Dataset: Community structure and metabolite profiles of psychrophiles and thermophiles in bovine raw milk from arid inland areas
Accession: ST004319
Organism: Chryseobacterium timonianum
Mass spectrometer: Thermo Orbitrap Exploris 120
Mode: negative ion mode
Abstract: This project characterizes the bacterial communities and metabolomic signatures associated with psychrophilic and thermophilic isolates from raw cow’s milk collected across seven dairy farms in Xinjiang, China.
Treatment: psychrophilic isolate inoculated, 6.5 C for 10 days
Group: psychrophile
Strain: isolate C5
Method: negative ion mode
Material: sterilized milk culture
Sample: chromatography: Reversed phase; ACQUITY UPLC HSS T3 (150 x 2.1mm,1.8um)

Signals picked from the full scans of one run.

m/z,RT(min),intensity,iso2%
684.6160,7.18,1.3e5,-
756.6371,7.18,1.2e5,-
662.2800,7.18,1.1e5,-
781.4902,7.18,1.1e5,-
559.4414,7.19,2.1e5,-
698.3880,7.19,1.9e5,-
717.4726,7.19,1.7e5,-
832.6618,7.19,1.6e5,-
509.1710,7.19,1.5e5,-
801.5644,7.19,1.5e5,-
778.3937,7.19,1.4e5,-
493.0706,7.19,2.1e5,-
562.2260,7.19,2.0e5,-
715.1302,7.19,1.7e5,-
563.3058,7.19,1.6e5,-
311.2963,7.19,1.6e5,-
733.5039,7.19,1.5e5,-
483.3294,7.19,1.4e5,-
932.7048,7.19,1.4e5,-
284.2683,7.19,1.2e5,-
657.1945,7.19,1.2e5,-
749.5342,7.19,1.1e5,-
543.4464,7.19,1.0e5,-
598.4531,7.20,2.4e5,-
853.6976,7.20,1.9e5,-
846.4776,7.20,1.9e5,-
728.5322,7.20,1.3e5,-
847.6551,7.20,1.2e5,-
112.9860,7.20,1.1e5,-
467.3179,7.20,1.8e5,-
543.3127,7.21,1.3e5,-
547.4053,7.22,2.1e5,-
766.5410,7.22,1.6e5,-
700.5322,7.22,1.4e5,-
716.1604,7.22,1.1e5,-
377.2989,7.22,2.4e5,-
449.2953,7.22,2.2e5,-
846.1097,7.22,1.8e5,-
891.6737,7.22,1.8e5,-
897.5644,7.22,1.5e5,-
